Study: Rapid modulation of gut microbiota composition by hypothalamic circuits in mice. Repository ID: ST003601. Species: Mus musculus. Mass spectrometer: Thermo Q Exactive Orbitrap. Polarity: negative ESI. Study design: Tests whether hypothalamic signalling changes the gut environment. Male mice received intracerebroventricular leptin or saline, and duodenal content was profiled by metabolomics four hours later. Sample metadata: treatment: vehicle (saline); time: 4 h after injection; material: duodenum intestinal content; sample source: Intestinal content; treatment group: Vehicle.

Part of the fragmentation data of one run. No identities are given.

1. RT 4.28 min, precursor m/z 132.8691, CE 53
52.9122: 7; 68.9958: 100; 76.9976: 7; 91.9874: 8; 91.9926: 12; 112.9869: 19; 119.1148: 8; 132.8696: 50

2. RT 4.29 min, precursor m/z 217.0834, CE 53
50.4127: 16; 51.5286: 15; 54.4758: 17; 59.1495: 24; 69.8258: 17; 78.5749: 18; 79.1724: 18; 91.9918: 100; 101.0732: 33; 125.5203: 23; 181.5155: 22

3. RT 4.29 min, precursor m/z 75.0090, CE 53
52.1535: 26; 53.8126: 30; 56.9815: 27; 59.9343: 33; 71.5050: 33; 75.0091: 100

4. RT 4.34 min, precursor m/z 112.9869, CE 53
68.9959: 100; 91.9907: 3; 112.9871: 3

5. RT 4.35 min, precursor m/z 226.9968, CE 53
91.9892: 100; 97.0781: 23; 121.9205: 22; 189.8840: 18

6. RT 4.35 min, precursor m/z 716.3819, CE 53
54.0077: 8; 79.9577: 100; 80.9657: 11; 80.9821: 8; 91.8678: 8; 91.9868: 16; 91.9930: 48; 106.9826: 15; 256.9265: 9; 379.8705: 10; 498.2906: 76

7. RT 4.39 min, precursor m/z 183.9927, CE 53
56.9288: 3; 68.9958: 100; 69.9993: 49; 102.9048: 4; 112.9870: 9; 113.9905: 19

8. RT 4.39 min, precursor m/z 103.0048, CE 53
59.0138: 100; 61.9885: 6; 83.8807: 6; 91.9914: 11

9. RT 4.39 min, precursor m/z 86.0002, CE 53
50.0308: 5; 82.9637: 6; 86.0001: 100

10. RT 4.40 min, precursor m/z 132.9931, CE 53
68.9958: 100; 112.9873: 25; 126.9235: 11

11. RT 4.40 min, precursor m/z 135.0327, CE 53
65.0146: 38; 66.0098: 14; 78.8849: 4; 89.0252: 12; 91.9911: 14; 92.0262: 100; 135.0328: 69

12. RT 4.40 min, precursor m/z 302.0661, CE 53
54.9894: 32; 91.9911: 100; 104.0648: 39; 165.0346: 40; 179.2330: 48; 189.7974: 43

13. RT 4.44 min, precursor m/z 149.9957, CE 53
87.0982: 21; 91.9879: 31; 91.9939: 46; 106.0060: 41; 149.9956: 100

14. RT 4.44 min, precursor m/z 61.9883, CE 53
61.9883: 100

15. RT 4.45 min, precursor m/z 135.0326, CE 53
66.0351: 18; 71.0107: 6; 93.0468: 100; 128.0694: 7

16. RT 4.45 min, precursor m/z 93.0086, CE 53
64.0067: 21; 65.0147: 64; 66.0521: 16; 93.0106: 100

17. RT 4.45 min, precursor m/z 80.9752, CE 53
54.6942: 78; 56.4019: 100; 59.3162: 95; 60.4394: 92; 63.4469: 85

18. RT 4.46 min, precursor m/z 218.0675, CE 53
78.8805: 25; 91.0784: 26; 91.9934: 100; 128.0369: 36; 193.1494: 26; 200.1864: 24

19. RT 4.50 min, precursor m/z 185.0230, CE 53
50.9257: 23; 59.9294: 20; 68.9958: 100; 77.0783: 22; 91.9915: 69; 118.0270: 29; 143.1513: 21

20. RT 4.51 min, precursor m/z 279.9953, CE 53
79.9579: 100; 86.0415: 13; 91.9905: 18; 92.0515: 39; 108.9679: 13; 113.9112: 15; 120.0468: 38; 177.9779: 14; 199.2027: 15; 200.0033: 42; 252.7594: 13; 276.0462: 13; 279.9963: 13

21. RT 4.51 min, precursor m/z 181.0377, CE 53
65.0146: 31; 66.0097: 11; 76.9706: 36; 79.9577: 42; 80.9654: 12; 91.9915: 54; 92.0262: 100; 120.9616: 11; 124.8944: 7; 127.8610: 6; 135.0327: 77

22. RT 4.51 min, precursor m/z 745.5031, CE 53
69.0029: 4; 70.0048: 4; 78.9594: 100; 91.9901: 7; 116.8480: 5; 152.9978: 5; 255.2347: 5; 279.2336: 15; 298.8004: 5; 311.0392: 4; 557.8017: 5; 710.7175: 5; 739.8959: 6; 745.5068: 28

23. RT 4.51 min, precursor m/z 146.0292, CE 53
50.8621: 87; 52.8334: 90; 53.0155: 93; 70.6697: 91; 81.7980: 99; 103.9319: 95; 118.8208: 100

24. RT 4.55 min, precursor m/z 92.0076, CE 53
66.0550: 98; 73.5568: 100; 88.8527: 95

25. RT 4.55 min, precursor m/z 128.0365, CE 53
63.2906: 10; 64.4365: 11; 68.5213: 11; 70.7446: 14; 84.5036: 11; 88.6228: 11; 91.9916: 66; 98.5471: 15; 100.2762: 11; 110.3085: 11; 110.7994: 14; 128.0368: 100

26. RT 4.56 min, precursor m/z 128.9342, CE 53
71.9626: 11; 75.0148: 12; 84.9437: 100; 85.0307: 21; 91.9898: 83

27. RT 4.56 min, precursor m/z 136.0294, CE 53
57.9429: 5; 65.0145: 31; 66.0100: 16; 66.0179: 30; 67.0069: 6; 67.0130: 7; 79.0136: 5; 91.9903: 6; 92.0262: 28; 93.0233: 24; 93.0297: 100

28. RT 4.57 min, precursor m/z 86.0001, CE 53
67.1785: 97; 74.0390: 100; 77.8910: 83

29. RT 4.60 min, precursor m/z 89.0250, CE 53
55.0010: 1; 71.0141: 3; 87.0094: 2; 89.0251: 100

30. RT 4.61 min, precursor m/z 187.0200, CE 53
58.0297: 100; 60.6519: 31; 64.8234: 26; 129.5503: 29; 131.4667: 29; 177.5323: 35

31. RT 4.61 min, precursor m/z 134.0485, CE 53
54.0261: 8; 65.0147: 14; 91.9909: 14; 92.0264: 26; 107.0378: 43; 134.0487: 100

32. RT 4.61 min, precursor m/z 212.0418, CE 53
61.9883: 100; 91.9664: 2; 93.0390: 2; 122.0065: 2

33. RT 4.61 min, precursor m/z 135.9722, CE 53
65.0146: 23; 66.0098: 15; 66.0181: 30; 66.0210: 5; 91.9916: 5; 92.0263: 30; 93.0234: 22; 93.0294: 100; 135.9724: 43

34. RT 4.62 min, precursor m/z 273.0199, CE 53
51.9879: 11; 68.9960: 100; 86.8831: 14; 89.0252: 35; 91.9885: 28; 91.9935: 20; 112.9868: 20; 116.0017: 13; 232.8031: 16

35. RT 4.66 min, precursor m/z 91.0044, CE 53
78.4517: 100; 80.6570: 95

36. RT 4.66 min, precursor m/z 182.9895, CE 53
68.9959: 100; 112.9871: 25

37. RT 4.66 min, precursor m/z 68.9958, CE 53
50.6833: 89; 51.8716: 88; 52.4065: 82; 54.2177: 84; 57.1483: 86; 59.7425: 100; 60.3783: 78; 63.7746: 94

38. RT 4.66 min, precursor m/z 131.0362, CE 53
50.4807: 44; 56.1186: 42; 65.8386: 67; 70.7333: 52; 89.3689: 53; 91.9928: 100; 94.6334: 50

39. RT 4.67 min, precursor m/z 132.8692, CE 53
52.9815: 6; 68.9958: 100; 71.0141: 17; 84.0283: 8; 104.0807: 8; 112.9876: 17; 115.0051: 10; 132.8693: 89

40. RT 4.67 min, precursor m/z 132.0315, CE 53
70.0300: 54; 91.9920: 100; 98.9940: 45; 121.0559: 48

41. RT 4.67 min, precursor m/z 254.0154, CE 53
61.9883: 100; 91.9914: 16; 108.0853: 7; 183.1862: 6

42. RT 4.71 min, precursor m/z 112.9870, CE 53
68.9959: 100; 112.9871: 4

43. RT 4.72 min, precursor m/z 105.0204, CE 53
53.6452: 18; 56.2829: 18; 59.0138: 37; 59.2589: 18; 59.4175: 19; 62.8486: 17; 72.9935: 35; 73.6481: 28; 84.7375: 21; 93.6234: 19; 105.0209: 100

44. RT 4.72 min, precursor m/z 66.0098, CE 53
57.1974: 2; 59.7456: 1; 66.0099: 100

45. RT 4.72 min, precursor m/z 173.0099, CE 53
91.9907: 100; 112.9904: 72; 123.9499: 71; 170.8660: 74

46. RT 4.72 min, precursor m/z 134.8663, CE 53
65.0146: 42; 66.0098: 14; 68.0256: 2; 89.0253: 7; 91.9907: 2; 92.0263: 100; 99.9271: 2; 106.0298: 4; 107.0376: 2; 133.0173: 3; 134.8671: 24

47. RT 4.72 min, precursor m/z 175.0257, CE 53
66.8968: 24; 72.0269: 25; 80.0675: 27; 91.9895: 100; 105.9159: 30; 158.1668: 29

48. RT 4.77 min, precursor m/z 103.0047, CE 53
59.0138: 100; 61.9881: 4; 74.8871: 4; 85.9230: 4; 91.9925: 7; 103.0048: 9

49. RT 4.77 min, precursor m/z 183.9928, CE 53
58.9243: 3; 68.9959: 100; 69.9993: 52; 70.9744: 3; 91.9901: 7; 112.9872: 9; 113.9905: 23

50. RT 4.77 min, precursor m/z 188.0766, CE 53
54.0361: 41; 58.0299: 100; 91.9889: 87; 91.9937: 72; 99.8568: 56; 126.0764: 58

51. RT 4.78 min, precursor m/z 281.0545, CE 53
50.8486: 78; 85.3136: 83; 180.0213: 100

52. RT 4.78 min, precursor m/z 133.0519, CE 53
68.9958: 100; 71.0139: 21; 78.0778: 9; 91.9918: 20

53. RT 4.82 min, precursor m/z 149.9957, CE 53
106.0059: 28; 114.9414: 21; 136.1504: 23; 136.1606: 19; 149.9956: 100

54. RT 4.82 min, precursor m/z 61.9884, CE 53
61.9884: 100

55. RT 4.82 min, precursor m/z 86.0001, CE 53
54.6915: 4; 55.4984: 4; 56.7585: 5; 58.6933: 5; 63.3651: 4; 67.7056: 6; 78.7399: 5; 82.6296: 5; 86.0002: 100

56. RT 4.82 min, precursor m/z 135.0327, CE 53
65.0146: 38; 66.0098: 20; 89.0253: 21; 91.9900: 8; 92.0262: 100; 94.9449: 7; 99.9270: 12; 135.0327: 83

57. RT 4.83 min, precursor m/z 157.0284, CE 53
57.7089: 71; 62.8916: 85; 104.6525: 83; 119.4167: 100

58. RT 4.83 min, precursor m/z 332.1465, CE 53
58.0298: 86; 74.0251: 59; 87.0569: 83; 91.9909: 80; 158.0945: 100

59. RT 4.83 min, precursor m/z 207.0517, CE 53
62.9703: 38; 72.9937: 60; 85.0301: 60; 91.9913: 100; 115.1447: 47

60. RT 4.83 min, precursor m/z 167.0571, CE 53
66.0228: 39; 68.9959: 100; 76.9979: 30; 91.9925: 47

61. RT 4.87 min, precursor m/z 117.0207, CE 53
56.9178: 3; 73.0297: 100; 90.0103: 6; 91.9926: 6; 99.0096: 7; 99.9263: 5; 117.0208: 30

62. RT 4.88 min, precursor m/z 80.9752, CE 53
57.1929: 100; 59.2189: 83; 68.0808: 94; 70.1875: 86; 73.9721: 85; 73.9904: 99

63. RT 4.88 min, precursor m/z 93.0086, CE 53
64.0068: 43; 65.0146: 70; 65.9985: 37; 71.8774: 19; 89.9221: 19; 93.0103: 100

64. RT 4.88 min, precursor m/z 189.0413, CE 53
57.6126: 31; 63.2400: 33; 67.6717: 39; 80.5392: 40; 83.0509: 95; 91.9927: 58; 132.4852: 41; 134.6286: 44; 168.7695: 43; 171.0316: 100

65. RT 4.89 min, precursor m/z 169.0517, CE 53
59.3654: 45; 91.9912: 100; 98.9663: 47; 109.7684: 55; 125.4727: 54; 127.6106: 54

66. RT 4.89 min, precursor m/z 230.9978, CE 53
63.9601: 17; 68.9959: 100; 79.9580: 18; 91.9910: 34; 107.0515: 36

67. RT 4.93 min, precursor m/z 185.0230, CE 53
68.9959: 100; 91.9926: 28; 96.9612: 39; 114.9916: 31

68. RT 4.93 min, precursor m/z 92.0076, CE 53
67.3710: 100

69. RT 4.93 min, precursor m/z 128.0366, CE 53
59.5934: 13; 91.9884: 32; 91.9937: 28; 97.3254: 16; 128.0368: 100

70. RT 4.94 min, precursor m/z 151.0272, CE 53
56.9803: 14; 65.9988: 26; 91.9890: 31; 91.9935: 18; 108.0219: 71; 151.0277: 100

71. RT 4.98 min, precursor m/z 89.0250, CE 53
62.9764: 1; 71.0140: 3; 78.9967: 1; 87.0095: 2; 89.0252: 100

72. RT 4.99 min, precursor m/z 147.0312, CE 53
59.0140: 100; 79.8804: 43; 84.0727: 31; 91.9916: 85

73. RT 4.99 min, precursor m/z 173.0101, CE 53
85.0302: 56; 86.0335: 86; 91.9881: 56; 91.9928: 100

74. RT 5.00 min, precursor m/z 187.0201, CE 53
58.0299: 100; 74.0257: 19; 91.9913: 42; 125.0740: 26; 127.0531: 26; 145.0639: 39

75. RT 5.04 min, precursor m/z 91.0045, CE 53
58.1817: 85; 58.8493: 85; 83.9759: 100

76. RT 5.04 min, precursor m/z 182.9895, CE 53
68.9959: 100; 112.9872: 26

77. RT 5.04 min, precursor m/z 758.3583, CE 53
63.9624: 1; 78.9988: 1; 79.9578: 100; 80.9657: 15; 81.9536: 2; 93.9741: 1; 106.9822: 11; 124.0088: 4; 238.8004: 1; 297.3222: 2; 330.1765: 2; 369.6602: 1; 514.1722: 2; 514.2850: 63

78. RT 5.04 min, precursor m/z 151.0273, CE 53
65.9985: 35; 108.0221: 30; 109.0252: 100; 124.8352: 24

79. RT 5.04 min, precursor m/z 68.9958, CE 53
51.7459: 83; 51.7753: 100; 54.0616: 91; 55.3727: 86; 57.0976: 77; 61.5069: 84

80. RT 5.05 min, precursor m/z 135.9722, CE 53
60.7462: 13; 91.9902: 34; 107.8488: 13; 135.9721: 100

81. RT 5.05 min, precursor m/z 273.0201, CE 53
64.9677: 10; 68.9959: 100; 91.9895: 24; 112.9876: 15

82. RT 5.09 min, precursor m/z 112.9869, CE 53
68.9959: 100; 112.9870: 4

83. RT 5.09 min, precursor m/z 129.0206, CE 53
84.9436: 44; 85.0301: 100; 91.9921: 22; 129.0204: 8

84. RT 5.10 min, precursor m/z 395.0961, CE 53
63.9025: 4; 65.9986: 17; 68.0658: 4; 91.9914: 8; 108.0217: 75; 151.0277: 100; 218.7443: 5; 378.0384: 5

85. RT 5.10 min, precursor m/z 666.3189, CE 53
79.9578: 100; 80.9657: 15; 91.9902: 2; 93.9740: 2; 96.1249: 1; 96.9610: 1; 106.9823: 9; 124.0088: 4; 204.7886: 1; 357.1497: 1; 421.2202: 1; 514.2847: 70; 666.3208: 3

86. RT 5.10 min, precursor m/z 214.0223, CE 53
61.9884: 100; 106.9584: 5; 108.0220: 16; 151.0275: 17

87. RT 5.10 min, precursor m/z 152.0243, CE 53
65.9985: 30; 91.9891: 23; 91.9942: 17; 104.1351: 12; 108.0218: 43; 109.0191: 14; 109.0253: 100

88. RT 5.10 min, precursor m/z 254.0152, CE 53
52.7442: 6; 61.9883: 100; 72.6415: 6; 91.9927: 44

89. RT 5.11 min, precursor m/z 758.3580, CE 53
79.0081: 2; 79.9577: 100; 80.9656: 17; 91.9871: 4; 91.9933: 13; 106.9821: 8; 124.0092: 4; 326.2288: 3; 339.7605: 3; 340.8333: 2; 514.2881: 17; 515.2879: 46; 554.9774: 3

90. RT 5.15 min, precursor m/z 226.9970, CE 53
51.4799: 31; 91.7324: 39; 91.9879: 54; 91.9932: 100; 103.4130: 45; 112.9899: 47; 119.2810: 46

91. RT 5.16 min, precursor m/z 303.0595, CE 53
90.0637: 11; 91.9880: 41; 91.9945: 38; 108.0215: 88; 126.0326: 14; 151.0273: 100
